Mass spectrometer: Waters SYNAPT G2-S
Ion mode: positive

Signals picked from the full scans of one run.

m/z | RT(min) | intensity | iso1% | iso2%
185.108 | 8.44 | 3.6e2 | - | -
183.108 | 8.44 | 3.3e2 | - | -
227.033 | 8.44 | 3.2e2 | - | -
172.972 | 8.44 | 2.2e2 | - | -
101.933 | 8.44 | 2.0e2 | - | -
182.185 | 8.47 | 2.8e2 | - | -
138.983 | 8.47 | 2.7e2 | - | -
195.096 | 8.47 | 2.2e2 | - | -
367.265 | 8.47 | 1.1e2 | - | -
163.070 | 8.49 | 4.5e2 | - | -
271.151 | 8.49 | 4.4e2 | - | -
243.154 | 8.49 | 3.8e2 | - | -
233.114 | 8.49 | 3.2e2 | - | -
163.033 | 8.49 | 2.4e2 | - | -
178.156 | 8.49 | 2.0e2 | - | -
217.078 | 8.49 | 1.7e2 | - | -
111.038 | 8.49 | 1.5e2 | - | -
158.955 | 8.51 | 3.4e2 | - | -
219.053 | 8.51 | 3.2e2 | - | -
117.953 | 8.51 | 2.2e2 | - | -
94.958 | 8.53 | 4.6e2 | - | -
275.887 | 8.53 | 3.9e2 | - | -
221.112 | 8.53 | 2.5e2 | - | -
109.094 | 8.53 | 2.4e2 | - | -
174.122 | 8.53 | 2.3e2 | - | -
215.035 | 8.53 | 1.8e2 | - | -
131.944 | 8.55 | 3.4e2 | - | -
268.909 | 8.55 | 2.2e2 | - | -
277.141 | 8.55 | 2.1e2 | - | -
123.074 | 8.55 | 1.7e2 | - | -
182.129 | 8.55 | 1.7e2 | - | -
284.239 | 8.55 | 1.5e2 | - | -
287.182 | 8.57 | 3.2e2 | - | -
281.100 | 8.57 | 2.0e2 | - | -
131.080 | 8.57 | 1.4e2 | - | -
127.025 | 8.62 | 3.8e2 | - | -
172.989 | 8.62 | 3.2e2 | - | -
241.882 | 8.62 | 2.9e2 | - | -
236.980 | 8.62 | 2.8e2 | - | -
130.058 | 8.62 | 1.8e2 | - | -
274.167 | 8.62 | 1.6e2 | - | -
121.040 | 8.62 | 1.5e2 | - | -
213.887 | 8.62 | 1.3e2 | - | -
251.124 | 8.65 | 3.0e2 | - | -
161.007 | 8.65 | 2.8e2 | - | -
135.074 | 8.67 | 2.2e2 | - | -
142.960 | 8.69 | 4.5e2 | - | -
195.910 | 8.69 | 3.7e2 | - | -
217.953 | 8.69 | 2.9e2 | - | -
429.247 | 8.69 | 2.5e2 | - | -
176.925 | 8.69 | 2.0e2 | - | -
222.957 | 8.69 | 1.4e2 | - | -
165.986 | 8.71 | 1.9e2 | - | -
139.958 | 8.71 | 1.1e2 | - | -
251.017 | 8.73 | 4.3e2 | - | -
151.050 | 8.73 | 4.1e2 | - | -
367.269 | 8.73 | 3.2e2 | - | -
293.110 | 8.73 | 3.0e2 | - | -
119.079 | 8.73 | 2.8e2 | - | -
181.104 | 8.73 | 2.5e2 | - | -
269.136 | 8.73 | 1.8e2 | - | -
183.108 | 8.75 | 4.4e2 | - | -
139.033 | 8.75 | 3.4e2 | - | -
284.293 | 8.75 | 3.0e2 | - | -
216.125 | 8.75 | 1.7e2 | - | -
223.129 | 8.75 | 1.2e2 | - | -
232.988 | 8.78 | 3.9e2 | - | -
101.053 | 8.78 | 3.9e2 | - | -
268.021 | 8.78 | 3.4e2 | - | -
118.019 | 8.78 | 3.2e2 | - | -
197.125 | 8.78 | 3.1e2 | - | -
329.159 | 8.83 | 4.6e2 | - | -
118.058 | 8.83 | 4.0e2 | - | -
199.177 | 8.83 | 3.9e2 | - | -
255.120 | 8.83 | 2.6e2 | - | -
312.329 | 8.83 | 2.6e2 | - | -
109.962 | 8.83 | 1.9e2 | - | -
346.004 | 8.85 | 2.3e2 | - | -
199.144 | 8.85 | 2.0e2 | - | -
157.998 | 8.88 | 2.0e2 | - | -
90.500 | 8.88 | 1.6e2 | - | -
140.062 | 8.90 | 4.0e2 | - | -
135.986 | 8.90 | 3.3e2 | - | -
201.108 | 8.90 | 3.0e2 | - | -
179.084 | 8.90 | 2.6e2 | - | -
155.063 | 8.90 | 2.5e2 | - | -
230.889 | 8.90 | 1.9e2 | - | -
161.073 | 8.92 | 4.6e2 | - | -
191.100 | 8.92 | 3.8e2 | - | -
102.006 | 8.92 | 3.2e2 | - | -
173.077 | 8.92 | 3.0e2 | - | -
91.047 | 8.92 | 2.7e2 | - | -
171.114 | 8.92 | 1.6e2 | - | -
209.926 | 8.94 | 2.1e2 | - | -
125.091 | 8.94 | 1.9e2 | - | -
101.933 | 8.94 | 1.7e2 | - | -
366.144 | 8.94 | 1.4e2 | - | -
239.122 | 8.96 | 3.3e2 | - | -
158.091 | 8.96 | 2.5e2 | - | -
135.111 | 8.96 | 2.0e2 | - | -
175.070 | 8.98 | 2.4e2 | - | -
105.947 | 8.98 | 2.3e2 | - | -
183.984 | 8.98 | 1.2e2 | - | -
170.092 | 9.00 | 3.6e2 | - | -
111.962 | 9.00 | 2.4e2 | - | -
163.034 | 9.00 | 1.1e2 | - | -
268.908 | 9.05 | 2.0e2 | - | -
126.953 | 9.05 | 1.5e2 | - | -
413.274 | 9.07 | 3.9e2 | - | -
249.147 | 9.07 | 2.9e2 | - | -
223.130 | 9.07 | 2.4e2 | - | -
116.969 | 9.07 | 2.2e2 | - | -
206.187 | 9.07 | 2.1e2 | - | -
321.093 | 9.07 | 1.5e2 | - | -
175.107 | 9.07 | 1.3e2 | - | -
234.985 | 9.07 | 1.2e2 | - | -
133.095 | 9.08 | 3.3e2 | - | -
117.953 | 9.08 | 2.2e2 | - | -
261.129 | 9.08 | 1.3e2 | - | -
179.137 | 9.08 | 1.1e2 | - | -
219.051 | 9.10 | 3.8e2 | - | -
174.144 | 9.10 | 3.7e2 | - | -
230.888 | 9.10 | 2.8e2 | - | -
208.941 | 9.10 | 2.3e2 | - | -
255.156 | 9.10 | 2.3e2 | - | -
87.997 | 9.10 | 2.0e2 | - | -
281.101 | 9.10 | 1.9e2 | - | -
131.079 | 9.10 | 1.8e2 | - | -
93.968 | 9.10 | 1.7e2 | - | -
163.106 | 9.11 | 2.8e2 | - | -
269.135 | 9.11 | 2.2e2 | - | -
302.080 | 9.11 | 2.0e2 | - | -
185.111 | 9.13 | 2.7e2 | - | -
107.079 | 9.13 | 1.8e2 | - | -
383.262 | 9.13 | 1.6e2 | - | -
271.151 | 9.14 | 3.9e2 | - | -
329.195 | 9.14 | 3.1e2 | - | -
237.145 | 9.14 | 2.4e2 | - | -
197.126 | 9.14 | 2.2e2 | - | -
105.063 | 9.14 | 1.9e2 | - | -
91.047 | 9.14 | 1.6e2 | - | -
225.106 | 9.16 | 4.5e2 | - | -
182.186 | 9.16 | 3.0e2 | - | -
275.885 | 9.16 | 1.8e2 | - | -
209.149 | 9.17 | 4.1e2 | - | -
359.208 | 9.17 | 3.5e2 | - | -
301.200 | 9.17 | 3.2e2 | - | -
140.990 | 9.17 | 3.2e2 | - | -
312.326 | 9.17 | 2.9e2 | - | -
357.174 | 9.17 | 1.8e2 | - | -
209.923 | 9.17 | 1.6e2 | - | -
222.123 | 9.17 | 1.5e2 | - | -
281.173 | 9.17 | 1.3e2 | - | -
170.992 | 9.19 | 4.7e2 | - | -
124.950 | 9.19 | 3.4e2 | - | -
138.966 | 9.19 | 2.7e2 | - | -
425.318 | 9.19 | 2.2e2 | - | -
274.170 | 9.19 | 2.1e2 | - | -
290.948 | 9.21 | 4.5e2 | - | -
163.034 | 9.21 | 3.9e2 | - | -
109.095 | 9.21 | 2.0e2 | - | -
125.957 | 9.21 | 1.9e2 | - | -
127.973 | 9.21 | 1.7e2 | - | -
185.882 | 9.21 | 1.2e2 | - | -
447.304 | 9.25 | 4.6e2 | - | -
192.143 | 9.25 | 2.9e2 | - | -
172.972 | 9.25 | 2.9e2 | - | -
131.944 | 9.25 | 2.9e2 | - | -
181.928 | 9.25 | 2.8e2 | - | -
236.937 | 9.25 | 2.5e2 | - | -
281.100 | 9.25 | 1.9e2 | - | -
174.123 | 9.27 | 2.5e2 | - | -
397.166 | 9.27 | 2.4e2 | - | -
179.102 | 9.27 | 1.6e2 | - | -
138.984 | 9.28 | 2.7e2 | - | -
179.061 | 9.28 | 2.3e2 | - | -
181.118 | 9.30 | 2.4e2 | - | -
209.925 | 9.30 | 1.8e2 | - | -
413.267 | 9.30 | 1.8e2 | - | -
381.193 | 9.30 | 1.7e2 | - | -
325.217 | 9.30 | 1.2e2 | - | -
103.949 | 9.31 | 4.1e2 | - | -
227.125 | 9.31 | 2.8e2 | - | -
251.160 | 9.31 | 2.7e2 | - | -
117.928 | 9.31 | 2.2e2 | - | -
117.064 | 9.31 | 1.8e2 | - | -
183.092 | 9.31 | 1.1e2 | - | -
215.044 | 9.33 | 4.0e2 | - | -
181.104 | 9.33 | 3.0e2 | - | -
149.054 | 9.33 | 2.6e2 | - | -
97.984 | 9.33 | 2.5e2 | - | -
199.145 | 9.33 | 2.1e2 | - | -
415.236 | 9.33 | 1.8e2 | - | -
101.053 | 9.34 | 3.8e2 | - | -
179.059 | 9.34 | 3.6e2 | - | -
295.154 | 9.34 | 2.8e2 | - | -
413.275 | 9.34 | 2.7e2 | - | -
165.985 | 9.34 | 2.4e2 | - | -
92.960 | 9.34 | 2.4e2 | - | -
225.907 | 9.34 | 2.3e2 | - | -
